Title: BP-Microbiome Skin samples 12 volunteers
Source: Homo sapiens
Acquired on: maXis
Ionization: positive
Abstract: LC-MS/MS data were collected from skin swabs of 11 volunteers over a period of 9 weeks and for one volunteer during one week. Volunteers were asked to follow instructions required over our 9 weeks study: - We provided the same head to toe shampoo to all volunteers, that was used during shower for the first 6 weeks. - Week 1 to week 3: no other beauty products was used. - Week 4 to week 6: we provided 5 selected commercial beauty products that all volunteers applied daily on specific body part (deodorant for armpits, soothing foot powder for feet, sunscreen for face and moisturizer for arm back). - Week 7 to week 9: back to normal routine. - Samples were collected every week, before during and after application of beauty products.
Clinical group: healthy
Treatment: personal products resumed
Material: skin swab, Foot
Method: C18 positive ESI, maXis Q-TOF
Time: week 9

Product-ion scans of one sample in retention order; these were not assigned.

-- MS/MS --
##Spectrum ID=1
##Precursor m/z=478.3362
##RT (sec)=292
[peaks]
204.084/1.000
141.095/0.644
423.251/0.635
229.145/0.548
441.253/0.539
450.152/0.530
177.167/0.513
129.069/0.487
285.127/0.478
298.163/0.478
337.983/0.478
109.061/0.469
472.300/0.469
319.196/0.461

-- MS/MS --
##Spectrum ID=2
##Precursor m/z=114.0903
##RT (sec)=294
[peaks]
114.089/1.000
97.070/0.237
83.010/0.187

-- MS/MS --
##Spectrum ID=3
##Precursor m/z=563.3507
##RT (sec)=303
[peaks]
515.225/1.000
221.115/0.935
384.305/0.935
420.182/0.818
528.504/0.805
561.340/0.779
421.267/0.753
411.225/0.740
547.319/0.740
135.045/0.727
163.068/0.727
491.319/0.727
385.123/0.714
491.350/0.688

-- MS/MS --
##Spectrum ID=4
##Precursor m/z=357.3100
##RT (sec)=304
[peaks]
254.242/1.000
163.076/0.403
255.244/0.399
357.310/0.278
189.105/0.223
355.239/0.220
288.910/0.201
257.063/0.179
339.178/0.176
114.060/0.168
206.837/0.168
342.235/0.168
228.132/0.165
327.233/0.165

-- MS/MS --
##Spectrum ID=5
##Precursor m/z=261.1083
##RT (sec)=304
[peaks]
261.109/1.000
244.084/0.379
252.121/0.368
171.103/0.308
189.110/0.258
99.038/0.236
193.034/0.236
203.037/0.220
246.247/0.077
150.015/0.044

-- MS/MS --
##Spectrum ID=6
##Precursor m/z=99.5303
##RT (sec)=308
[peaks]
99.532/1.000
90.524/0.435
97.031/0.174
91.122/0.159
79.020/0.152
92.489/0.043

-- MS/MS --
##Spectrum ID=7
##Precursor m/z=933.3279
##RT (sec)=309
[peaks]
892.788/1.000
575.312/0.808
573.273/0.794
888.149/0.769
559.262/0.756
784.666/0.756
177.052/0.743
565.957/0.743
627.353/0.743
123.074/0.718
343.152/0.718
219.101/0.705
343.299/0.692
401.121/0.692

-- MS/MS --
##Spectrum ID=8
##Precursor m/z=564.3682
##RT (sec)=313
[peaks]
126.065/1.000
338.172/0.907
465.283/0.853
525.291/0.840
201.119/0.827
140.062/0.813
336.223/0.800
109.061/0.773
314.165/0.773
324.155/0.747
434.797/0.747
529.335/0.747
547.351/0.747
169.119/0.733

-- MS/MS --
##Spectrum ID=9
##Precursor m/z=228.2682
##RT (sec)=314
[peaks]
228.266/1.000
215.237/0.433
149.055/0.395
153.084/0.322
137.060/0.317
192.838/0.250
114.094/0.161
156.008/0.033

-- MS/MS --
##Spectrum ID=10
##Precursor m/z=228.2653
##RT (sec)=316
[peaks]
228.269/1.000
124.091/0.539
170.201/0.492
153.089/0.461
158.959/0.383
96.079/0.367
191.174/0.359
192.110/0.359
213.151/0.344
209.147/0.320
175.149/0.289
211.101/0.242
205.153/0.047

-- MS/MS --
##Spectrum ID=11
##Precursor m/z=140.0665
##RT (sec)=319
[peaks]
140.067/1.000
102.970/0.445
85.959/0.266
79.017/0.253

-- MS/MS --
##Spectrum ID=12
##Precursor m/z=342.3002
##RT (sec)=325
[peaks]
253.213/1.000
342.297/0.768
254.213/0.323
326.234/0.302
240.236/0.292
268.235/0.253
109.102/0.233
94.075/0.229
216.236/0.226
163.117/0.222
309.762/0.222
239.167/0.208
323.261/0.208
298.276/0.198

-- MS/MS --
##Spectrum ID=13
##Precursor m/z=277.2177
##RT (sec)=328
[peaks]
212.116/1.000
101.109/0.708
257.139/0.694
251.090/0.625
235.142/0.569
234.018/0.542
233.134/0.500
229.102/0.361
91.050/0.181

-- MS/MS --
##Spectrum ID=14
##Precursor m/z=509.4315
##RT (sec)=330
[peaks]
266.207/1.000
431.954/0.198
95.049/0.191
498.496/0.189
507.301/0.189
329.254/0.161
236.097/0.154
123.112/0.139
143.104/0.139
267.220/0.139
268.229/0.139
473.328/0.139
459.355/0.134
205.159/0.131

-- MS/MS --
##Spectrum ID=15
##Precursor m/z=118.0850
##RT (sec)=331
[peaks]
118.085/1.000
99.510/0.198
100.999/0.148

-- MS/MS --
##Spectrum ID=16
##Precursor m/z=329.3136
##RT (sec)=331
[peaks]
329.311/1.000
149.060/0.719
243.208/0.486
95.082/0.466
125.091/0.445
215.900/0.438
268.259/0.438
195.145/0.431
258.870/0.425
183.136/0.377
149.128/0.343
212.209/0.343
239.084/0.336
219.222/0.329

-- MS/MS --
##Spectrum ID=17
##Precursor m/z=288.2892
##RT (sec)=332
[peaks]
120.956/1.000
273.052/0.987
252.266/0.779
270.282/0.688
272.147/0.675
95.082/0.636
179.104/0.584
240.266/0.584
253.211/0.532
98.071/0.519
113.058/0.519
272.202/0.442
235.215/0.403
122.896/0.286

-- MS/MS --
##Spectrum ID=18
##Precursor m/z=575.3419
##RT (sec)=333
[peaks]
289.146/1.000
575.346/0.713
227.130/0.542
135.112/0.420
118.084/0.408
261.098/0.401
467.267/0.395
219.104/0.376
298.929/0.363
246.135/0.357
135.082/0.338
557.303/0.338
120.951/0.331
295.194/0.331

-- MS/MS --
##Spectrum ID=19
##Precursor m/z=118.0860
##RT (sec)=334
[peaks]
118.086/1.000
99.042/0.042

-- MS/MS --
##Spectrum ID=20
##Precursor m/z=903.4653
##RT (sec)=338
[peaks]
337.105/1.000
338.112/0.310
620.224/0.276
306.176/0.261
619.228/0.238
622.353/0.228
289.149/0.217
189.926/0.215
322.336/0.189
647.381/0.159
515.189/0.151
395.689/0.148
470.046/0.148
545.311/0.148

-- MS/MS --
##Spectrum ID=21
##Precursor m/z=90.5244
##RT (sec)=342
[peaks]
79.013/1.000
88.019/0.645
79.026/0.364

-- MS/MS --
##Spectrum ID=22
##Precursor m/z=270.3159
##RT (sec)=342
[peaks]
270.319/1.000
249.081/0.459
155.103/0.394
121.060/0.376
158.183/0.318
175.094/0.294
184.087/0.241
205.019/0.241
229.054/0.241
254.076/0.235
233.924/0.224
165.120/0.212
255.230/0.212
213.206/0.147

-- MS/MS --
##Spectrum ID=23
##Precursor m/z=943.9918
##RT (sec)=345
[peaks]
943.987/1.000
93.071/0.463
589.096/0.463
367.226/0.456
427.084/0.442
642.272/0.408
925.518/0.408
629.365/0.381
881.547/0.367
478.175/0.361
703.339/0.361
644.299/0.354
746.039/0.354
314.112/0.340

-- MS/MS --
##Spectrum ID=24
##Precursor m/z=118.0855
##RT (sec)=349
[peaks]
118.085/1.000
83.012/0.118

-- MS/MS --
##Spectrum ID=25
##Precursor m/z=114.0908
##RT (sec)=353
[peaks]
114.090/1.000
97.062/0.154

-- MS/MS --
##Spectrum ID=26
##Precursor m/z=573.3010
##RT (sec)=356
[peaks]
313.273/1.000
314.275/0.449
537.286/0.268
556.294/0.258
555.290/0.255
173.027/0.239
245.963/0.223
433.266/0.213
437.193/0.207
187.134/0.204
95.082/0.201
393.206/0.201
231.126/0.198
111.044/0.194

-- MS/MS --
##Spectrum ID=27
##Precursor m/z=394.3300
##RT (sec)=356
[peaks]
305.247/1.000
126.099/0.808
107.083/0.769
394.335/0.743
356.154/0.705
94.071/0.692
210.155/0.692
228.132/0.692
325.131/0.692
275.093/0.679
280.983/0.679
165.087/0.666
209.133/0.666
110.099/0.654

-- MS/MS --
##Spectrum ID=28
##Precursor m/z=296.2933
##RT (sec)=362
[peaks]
296.289/1.000
95.088/0.472
127.071/0.410
151.054/0.397
294.163/0.379
279.213/0.354
109.092/0.342
237.210/0.342
249.141/0.342
133.943/0.335
231.087/0.298
241.207/0.286
81.105/0.248
279.240/0.224

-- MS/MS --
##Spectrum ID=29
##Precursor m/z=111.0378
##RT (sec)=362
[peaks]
98.511/1.000
99.527/0.500
101.723/0.451
87.002/0.443
97.029/0.426
89.503/0.361
99.508/0.361
100.530/0.336
90.521/0.188
98.698/0.164
108.795/0.115

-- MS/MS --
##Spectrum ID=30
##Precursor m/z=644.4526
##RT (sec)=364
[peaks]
227.201/1.000
644.453/0.764
307.200/0.675
228.206/0.624
177.111/0.522
627.411/0.490
265.148/0.478
269.216/0.439
295.197/0.433
231.177/0.408
231.129/0.401
353.144/0.401
517.285/0.395
253.206/0.388

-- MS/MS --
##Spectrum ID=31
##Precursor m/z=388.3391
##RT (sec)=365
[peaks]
255.228/1.000
388.335/0.807
234.070/0.752
371.284/0.716
364.998/0.697
318.152/0.542
256.239/0.523
149.121/0.495
309.171/0.459
180.069/0.449
340.058/0.449
386.342/0.449
263.238/0.440
269.245/0.422

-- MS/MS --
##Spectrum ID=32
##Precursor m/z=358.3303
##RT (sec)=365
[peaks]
358.331/1.000
269.246/0.606
163.078/0.503
270.262/0.236
296.290/0.191
270.255/0.164
243.193/0.144
127.087/0.133
342.128/0.133
201.085/0.129
231.060/0.129
170.103/0.123
125.093/0.121
295.064/0.121

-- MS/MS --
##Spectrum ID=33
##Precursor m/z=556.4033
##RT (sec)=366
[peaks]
227.200/1.000
539.377/0.567
554.296/0.413
173.108/0.368
109.063/0.363
229.148/0.353
539.450/0.328
165.054/0.323
176.113/0.308
556.409/0.303
204.129/0.293
323.726/0.289
115.084/0.279
279.263/0.274

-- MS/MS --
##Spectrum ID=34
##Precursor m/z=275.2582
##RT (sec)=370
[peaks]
107.070/1.000
111.044/0.517
86.105/0.500
89.058/0.492
113.134/0.483
202.851/0.450
264.071/0.408
221.119/0.392
230.115/0.392
85.095/0.350
275.258/0.308
243.076/0.150

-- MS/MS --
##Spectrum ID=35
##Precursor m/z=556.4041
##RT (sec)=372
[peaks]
227.202/1.000
539.381/0.429
556.402/0.309
95.087/0.285
227.127/0.268
165.121/0.244
245.150/0.244
397.257/0.227
83.048/0.223
171.111/0.217
225.109/0.192
167.924/0.189
228.204/0.189
177.112/0.182

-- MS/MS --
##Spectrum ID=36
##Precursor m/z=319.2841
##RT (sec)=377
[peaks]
89.057/1.000
151.097/0.847
319.280/0.708
220.103/0.489
152.102/0.431
227.193/0.423
133.086/0.358
265.226/0.343
317.206/0.336
271.052/0.263
303.261/0.234
185.137/0.161
257.241/0.095
174.820/0.044

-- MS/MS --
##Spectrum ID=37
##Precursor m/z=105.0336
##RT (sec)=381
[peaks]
105.035/1.000
95.044/0.162

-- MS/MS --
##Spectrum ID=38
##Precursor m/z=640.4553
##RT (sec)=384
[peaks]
312.221/1.000
249.181/0.640
398.676/0.604
153.096/0.595
295.132/0.595
278.164/0.567
309.199/0.567
638.404/0.532
313.227/0.504
331.193/0.496
623.464/0.496
429.322/0.487
373.216/0.478
103.055/0.469

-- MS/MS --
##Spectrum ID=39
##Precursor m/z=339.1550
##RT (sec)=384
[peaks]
296.284/1.000
339.156/0.917
295.108/0.752
121.099/0.707
323.221/0.532
321.319/0.514
337.222/0.504
82.947/0.422
155.110/0.413
303.243/0.413
337.095/0.404
310.308/0.395
305.230/0.385
329.134/0.385

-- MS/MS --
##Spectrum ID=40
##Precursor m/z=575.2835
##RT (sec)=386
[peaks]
575.282/1.000
239.084/0.115
455.334/0.114
495.325/0.097
496.430/0.093
337.281/0.081
541.368/0.075
171.097/0.072
432.244/0.070
374.770/0.069
336.121/0.067
407.260/0.066
568.556/0.064
573.362/0.064

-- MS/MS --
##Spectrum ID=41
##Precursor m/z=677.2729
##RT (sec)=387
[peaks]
365.135/1.000
366.137/0.460
619.310/0.320
349.180/0.275
657.491/0.261
307.712/0.251
293.158/0.244
674.499/0.237
463.339/0.230
487.337/0.220
365.290/0.213
557.419/0.210
430.254/0.203
164.092/0.199

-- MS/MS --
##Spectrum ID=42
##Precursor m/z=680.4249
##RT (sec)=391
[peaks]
600.466/1.000
133.083/0.475
601.475/0.405
583.441/0.352
169.191/0.337
177.106/0.227
677.362/0.222
415.251/0.217
601.550/0.183
213.223/0.178
602.467/0.178
647.426/0.159
134.085/0.157
239.133/0.152

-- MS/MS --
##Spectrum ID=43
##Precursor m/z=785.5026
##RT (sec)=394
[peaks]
688.520/1.000
689.518/0.325
693.474/0.264
133.084/0.186
301.279/0.162
671.494/0.133
302.286/0.130
459.300/0.121
227.127/0.119
221.154/0.102
770.492/0.102
257.246/0.101
131.078/0.098
278.204/0.098

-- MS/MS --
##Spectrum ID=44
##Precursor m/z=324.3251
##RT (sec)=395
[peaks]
324.324/1.000
151.108/0.249
111.113/0.171
311.146/0.171
242.180/0.164
249.784/0.164
305.237/0.164
126.054/0.151
148.093/0.151
289.206/0.148
267.175/0.134
306.886/0.134
274.134/0.131
307.213/0.131

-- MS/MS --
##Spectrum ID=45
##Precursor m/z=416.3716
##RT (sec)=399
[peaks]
416.378/1.000
297.284/0.795
283.261/0.607
284.262/0.481
89.058/0.406
127.154/0.305
91.067/0.268
298.282/0.260
133.085/0.255
350.898/0.255
271.153/0.247
151.101/0.230
163.076/0.230
353.304/0.218

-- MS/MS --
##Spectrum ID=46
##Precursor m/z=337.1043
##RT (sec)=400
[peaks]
337.105/1.000
167.109/0.509
147.098/0.500
320.308/0.500
115.084/0.491
277.171/0.474
158.055/0.465
319.274/0.438
303.247/0.421
319.224/0.377
301.291/0.368
151.064/0.360
335.098/0.360
151.091/0.342

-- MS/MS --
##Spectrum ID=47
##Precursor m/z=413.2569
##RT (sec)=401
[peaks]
151.097/1.000
333.300/0.611
334.310/0.474
271.151/0.448
283.266/0.255
297.274/0.248
151.120/0.239
290.852/0.232
397.298/0.209
343.203/0.196
133.083/0.183
291.228/0.183
319.196/0.183
153.192/0.180

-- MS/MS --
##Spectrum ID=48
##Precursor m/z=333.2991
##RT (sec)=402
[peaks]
150.064/1.000
253.259/0.623
183.211/0.605
93.060/0.579
89.056/0.553
112.997/0.544
215.176/0.526
331.206/0.491
251.894/0.456
281.183/0.421
322.204/0.412
256.019/0.404
311.178/0.404
202.169/0.386

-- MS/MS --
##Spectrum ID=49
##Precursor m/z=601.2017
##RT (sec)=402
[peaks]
601.200/1.000
599.403/0.163
193.101/0.150
480.168/0.142
520.238/0.142
528.034/0.142
419.287/0.132
147.074/0.128
308.976/0.128
109.107/0.124
588.244/0.124
227.121/0.120
348.174/0.120
163.071/0.118

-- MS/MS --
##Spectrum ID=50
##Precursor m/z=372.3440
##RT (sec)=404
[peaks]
283.262/1.000
372.343/0.795
276.296/0.422
227.137/0.360
284.263/0.329
297.175/0.271
250.124/0.267
268.254/0.258
106.047/0.253
133.098/0.253
259.270/0.253
370.296/0.236
261.185/0.231
155.187/0.227

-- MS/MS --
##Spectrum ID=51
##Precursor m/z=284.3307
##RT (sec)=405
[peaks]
284.332/1.000
121.098/0.318
123.118/0.318
213.180/0.318
154.092/0.291
281.213/0.291
125.129/0.279
185.146/0.279
153.126/0.268
177.165/0.246
133.038/0.235
181.157/0.229
247.249/0.229
263.080/0.224

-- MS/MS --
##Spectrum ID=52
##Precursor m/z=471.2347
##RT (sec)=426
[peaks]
471.235/1.000
391.342/0.217
142.940/0.147
392.346/0.130
221.133/0.106
278.078/0.103
195.120/0.102
413.267/0.094
391.390/0.090
113.100/0.087
223.109/0.082
382.238/0.082
151.076/0.077
267.149/0.076

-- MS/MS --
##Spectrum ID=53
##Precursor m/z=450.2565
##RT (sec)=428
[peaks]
369.297/1.000
370.302/0.173
151.101/0.158
220.055/0.144
369.346/0.137
287.148/0.126
235.120/0.120
257.187/0.120
168.110/0.110
95.092/0.103
158.100/0.101
431.273/0.099
448.197/0.099
107.083/0.097

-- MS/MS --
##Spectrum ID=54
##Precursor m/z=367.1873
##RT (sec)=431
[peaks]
367.185/1.000
124.080/0.605
131.955/0.521
213.154/0.479
365.129/0.471
134.067/0.462
332.193/0.462
343.170/0.462
142.942/0.454
225.127/0.420
349.273/0.412
194.127/0.403
306.082/0.370
363.177/0.344

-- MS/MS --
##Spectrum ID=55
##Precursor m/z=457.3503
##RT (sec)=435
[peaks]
457.349/1.000
352.354/0.829
455.305/0.400
144.069/0.240
369.956/0.240
311.276/0.233
361.340/0.233
135.054/0.225
91.055/0.222
241.188/0.222
127.112/0.215
354.385/0.207
440.307/0.204
227.121/0.200

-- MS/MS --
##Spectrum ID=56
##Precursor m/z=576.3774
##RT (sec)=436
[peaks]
496.421/1.000
479.395/0.367
480.394/0.278
133.086/0.194
497.423/0.190
177.112/0.168
197.227/0.086
413.082/0.074
208.137/0.069
254.126/0.068
283.176/0.066
319.220/0.063
90.060/0.059
537.356/0.059

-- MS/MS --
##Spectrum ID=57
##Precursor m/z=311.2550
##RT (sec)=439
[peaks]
311.259/1.000
149.028/0.238
81.068/0.215
245.069/0.211
111.084/0.170
309.276/0.170
139.106/0.147
165.975/0.121
121.159/0.072
275.981/0.072
161.011/0.060
94.085/0.023
155.898/0.023

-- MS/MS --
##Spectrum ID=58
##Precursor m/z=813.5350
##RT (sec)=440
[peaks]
716.547/1.000
717.549/0.578
718.566/0.334
699.517/0.307
221.130/0.251
810.520/0.246
721.511/0.182
285.277/0.177
175.115/0.172
700.510/0.172
203.142/0.165
125.134/0.155
241.257/0.152
197.229/0.150

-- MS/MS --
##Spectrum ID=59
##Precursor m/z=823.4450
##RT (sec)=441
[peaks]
823.448/1.000
722.505/0.309
721.497/0.145
724.496/0.126
821.560/0.124
487.809/0.105
725.501/0.105
723.503/0.104
404.824/0.091
283.137/0.088
140.086/0.086
283.264/0.086
748.306/0.086
704.500/0.085

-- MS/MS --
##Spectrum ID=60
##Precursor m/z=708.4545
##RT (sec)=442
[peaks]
628.493/1.000
629.501/0.597
705.473/0.374
177.111/0.287
167.062/0.216
706.507/0.216
329.297/0.210
349.214/0.203
252.124/0.200
111.120/0.197
517.357/0.194
275.162/0.187
443.337/0.184
705.392/0.184

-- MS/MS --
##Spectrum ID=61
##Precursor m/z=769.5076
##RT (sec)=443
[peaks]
672.525/1.000
441.222/0.419
329.308/0.349
221.139/0.317
309.195/0.308
655.484/0.218
133.082/0.215
673.516/0.215
752.492/0.189
353.211/0.186
415.274/0.172
437.169/0.169
313.320/0.166
673.640/0.163

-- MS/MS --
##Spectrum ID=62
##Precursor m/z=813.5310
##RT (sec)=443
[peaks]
716.556/1.000
717.549/0.559
133.084/0.479
721.502/0.441
441.225/0.381
205.128/0.335
575.416/0.335
317.302/0.309
187.076/0.305
165.095/0.288
419.237/0.284
285.009/0.263
365.271/0.259
715.496/0.259

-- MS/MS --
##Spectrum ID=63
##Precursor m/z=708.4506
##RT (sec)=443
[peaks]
628.498/1.000
247.240/0.509
611.462/0.485
453.342/0.401
706.472/0.395
310.277/0.389
95.082/0.359
239.149/0.359
441.217/0.353
265.154/0.335
441.275/0.335
609.217/0.335
512.373/0.329
610.429/0.323

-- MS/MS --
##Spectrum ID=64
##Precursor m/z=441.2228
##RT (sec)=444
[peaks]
441.224/1.000
425.328/0.372
231.180/0.318
115.035/0.287
311.313/0.269
151.096/0.265
173.092/0.260
89.061/0.256
127.112/0.247
169.161/0.242
347.314/0.233
271.229/0.220
383.775/0.215
142.939/0.211

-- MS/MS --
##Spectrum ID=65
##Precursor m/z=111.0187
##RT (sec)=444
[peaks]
108.517/1.000
99.534/0.632
100.016/0.614
109.513/0.596
98.515/0.543
99.009/0.526
109.188/0.254
108.553/0.061
77.345/0.053

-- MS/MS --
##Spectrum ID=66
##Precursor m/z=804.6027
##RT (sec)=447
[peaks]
804.602/1.000
133.082/0.563
329.369/0.290
117.088/0.266
433.149/0.266
161.117/0.262
165.171/0.246
135.090/0.242
177.104/0.242
303.223/0.242
598.358/0.234
463.313/0.230
213.078/0.226
295.204/0.226

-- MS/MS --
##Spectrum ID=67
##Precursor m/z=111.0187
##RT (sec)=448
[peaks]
109.019/1.000
88.001/0.890
89.003/0.846
97.027/0.802
106.014/0.505

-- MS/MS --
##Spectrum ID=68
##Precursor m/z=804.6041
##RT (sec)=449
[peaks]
804.604/1.000
283.311/0.536
177.109/0.497
189.146/0.432
651.526/0.413
341.056/0.406
181.103/0.400
737.394/0.400
432.215/0.394
290.141/0.387
599.288/0.381
788.541/0.381
133.085/0.374
140.067/0.361

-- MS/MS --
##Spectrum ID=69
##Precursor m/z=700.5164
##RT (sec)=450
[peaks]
283.265/1.000
133.087/0.828
683.495/0.592
146.085/0.478
490.769/0.458
428.747/0.433
303.202/0.420
530.403/0.420
697.595/0.414
361.180/0.408
269.249/0.382
284.267/0.376
155.105/0.369
121.067/0.363

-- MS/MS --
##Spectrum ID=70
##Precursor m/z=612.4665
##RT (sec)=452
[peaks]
283.262/1.000
284.265/0.354
221.145/0.239
595.453/0.224
425.363/0.191
242.261/0.168
194.859/0.158
251.125/0.158
320.180/0.158
434.404/0.156
608.921/0.153
398.204/0.151
213.122/0.148
177.113/0.146

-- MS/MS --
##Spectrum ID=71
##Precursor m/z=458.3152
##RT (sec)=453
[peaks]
361.332/1.000
339.328/0.434
151.096/0.425
362.334/0.393
378.363/0.222
167.117/0.192
285.208/0.185
93.068/0.166
125.096/0.148
283.261/0.148
261.191/0.146
407.128/0.139
271.239/0.134
439.353/0.129

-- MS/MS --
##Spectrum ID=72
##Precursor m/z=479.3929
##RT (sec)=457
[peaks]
479.387/1.000
383.308/0.627
133.084/0.599
443.342/0.599
128.115/0.542
326.985/0.493
443.404/0.423
442.195/0.416
463.272/0.416
113.138/0.408
133.102/0.401
383.336/0.401
235.093/0.394
266.996/0.373

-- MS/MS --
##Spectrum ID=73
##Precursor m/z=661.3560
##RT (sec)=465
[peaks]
661.356/1.000
541.402/0.163
309.279/0.079
542.409/0.079
381.225/0.078
310.282/0.066
517.368/0.065
144.083/0.062
236.929/0.061
307.265/0.061
273.329/0.055
195.064/0.055
579.138/0.055
319.150/0.054

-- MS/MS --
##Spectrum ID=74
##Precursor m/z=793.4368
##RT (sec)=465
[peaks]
793.438/1.000
674.492/0.192
692.490/0.175
673.479/0.144
691.496/0.117
693.487/0.117
693.497/0.080
713.552/0.077
783.019/0.076
507.937/0.075
205.122/0.069
88.999/0.068
760.356/0.068
89.058/0.064

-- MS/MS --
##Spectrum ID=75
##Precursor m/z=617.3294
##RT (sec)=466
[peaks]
617.331/1.000
85.031/0.827
144.102/0.714
189.168/0.673
316.174/0.663
333.205/0.653
566.946/0.623
165.092/0.612
522.176/0.612
125.098/0.602
243.119/0.602
175.096/0.592
242.933/0.592
299.300/0.592

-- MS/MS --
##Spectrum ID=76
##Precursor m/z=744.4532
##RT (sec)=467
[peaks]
647.470/1.000
648.470/0.697
649.462/0.130
377.233/0.110
90.985/0.107
221.071/0.100
436.258/0.100
741.010/0.094
649.625/0.086
644.522/0.085
663.454/0.083
343.771/0.080
574.307/0.080
651.222/0.080

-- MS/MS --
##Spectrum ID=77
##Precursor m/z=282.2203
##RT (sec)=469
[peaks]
282.223/1.000
210.123/0.204
134.090/0.166
121.038/0.157
247.243/0.144
253.227/0.132
95.057/0.126
192.952/0.119
211.133/0.110
210.934/0.078
161.129/0.072
135.098/0.056

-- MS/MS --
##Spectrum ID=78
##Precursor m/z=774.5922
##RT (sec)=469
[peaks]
774.582/1.000
691.489/0.768
175.096/0.507
281.190/0.500
592.291/0.486
433.269/0.449
453.325/0.449
771.546/0.449
195.100/0.427
237.161/0.427
255.265/0.420
612.179/0.420
311.290/0.413
692.521/0.413

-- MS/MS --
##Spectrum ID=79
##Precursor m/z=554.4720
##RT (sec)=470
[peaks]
199.134/1.000
121.099/0.414
551.327/0.402
497.259/0.385
191.145/0.362
311.295/0.362
165.123/0.339
382.740/0.333
447.146/0.316
313.266/0.310
320.757/0.310
528.988/0.310
226.905/0.305
259.133/0.305

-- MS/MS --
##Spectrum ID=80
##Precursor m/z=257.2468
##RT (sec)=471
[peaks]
257.244/1.000
97.066/0.360
89.062/0.289
255.173/0.289
181.196/0.277
155.142/0.264
235.880/0.248
239.149/0.240
135.114/0.231
254.190/0.231
238.221/0.215
145.121/0.207
168.167/0.207
237.140/0.207

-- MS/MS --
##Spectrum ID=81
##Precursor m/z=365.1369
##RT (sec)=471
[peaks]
365.136/1.000
151.096/0.330
363.264/0.203
363.117/0.171
347.319/0.152
323.247/0.130
202.899/0.127
295.095/0.124
160.116/0.086
272.701/0.076
323.815/0.025

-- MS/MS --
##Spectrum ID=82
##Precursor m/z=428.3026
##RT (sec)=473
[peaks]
331.323/1.000
107.070/0.994
332.323/0.789
339.330/0.678
393.353/0.567
411.368/0.480
340.208/0.445
380.192/0.427
83.085/0.403
309.202/0.386
299.265/0.368
297.154/0.351
324.336/0.351
414.343/0.351

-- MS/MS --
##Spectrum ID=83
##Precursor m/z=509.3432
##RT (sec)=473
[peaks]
509.343/1.000
493.412/0.765
133.083/0.226
197.079/0.226
283.172/0.212
507.351/0.212
232.199/0.204
221.228/0.193
494.412/0.193
427.249/0.190
204.144/0.184
401.137/0.170
183.017/0.168
185.132/0.165

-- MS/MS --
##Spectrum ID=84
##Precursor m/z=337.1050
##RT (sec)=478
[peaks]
335.255/1.000
158.982/0.794
321.224/0.765
249.917/0.721
337.108/0.706
200.860/0.618
322.315/0.500
170.113/0.456
260.973/0.368
299.864/0.338
161.185/0.088

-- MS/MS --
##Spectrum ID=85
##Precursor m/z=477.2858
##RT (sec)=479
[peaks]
397.325/1.000
398.328/0.253
477.281/0.215
233.113/0.209
149.131/0.201
293.261/0.196
336.260/0.182
317.207/0.171
90.978/0.166
385.241/0.155
475.347/0.155
442.375/0.152
425.378/0.147
474.315/0.147

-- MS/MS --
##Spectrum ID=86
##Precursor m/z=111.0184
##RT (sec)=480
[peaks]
100.013/1.000
88.004/0.986
99.949/0.704

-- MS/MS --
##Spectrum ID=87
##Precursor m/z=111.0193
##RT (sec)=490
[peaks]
100.957/1.000
92.945/0.719

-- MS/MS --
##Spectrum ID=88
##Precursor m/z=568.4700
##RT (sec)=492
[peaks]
486.386/1.000
551.451/0.761
485.380/0.656
552.453/0.587
177.113/0.541
311.291/0.339
252.172/0.321
285.184/0.321
542.896/0.321
313.324/0.284
306.886/0.275
195.117/0.271
301.253/0.261
183.206/0.257

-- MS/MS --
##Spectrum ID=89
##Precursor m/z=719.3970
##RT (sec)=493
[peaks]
719.400/1.000
599.452/0.182
619.474/0.104
717.546/0.078
227.193/0.073
259.136/0.072
715.891/0.072
427.237/0.065
440.387/0.065
283.117/0.064
283.167/0.061
714.227/0.061
687.983/0.060
246.085/0.058

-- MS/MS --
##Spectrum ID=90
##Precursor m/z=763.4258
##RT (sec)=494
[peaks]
763.422/1.000
643.482/0.162
367.814/0.141
661.475/0.123
683.513/0.121
662.486/0.117
747.106/0.117
644.480/0.116
663.494/0.114
331.252/0.112
408.308/0.112
319.903/0.103
208.054/0.101
327.151/0.100

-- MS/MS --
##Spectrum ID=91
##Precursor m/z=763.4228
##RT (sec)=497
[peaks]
763.422/1.000
643.464/0.271
313.275/0.197
175.131/0.142
227.135/0.127
173.116/0.125
454.346/0.123
719.395/0.114
386.330/0.112
212.154/0.110
760.477/0.110
314.271/0.108
580.411/0.102
646.745/0.102
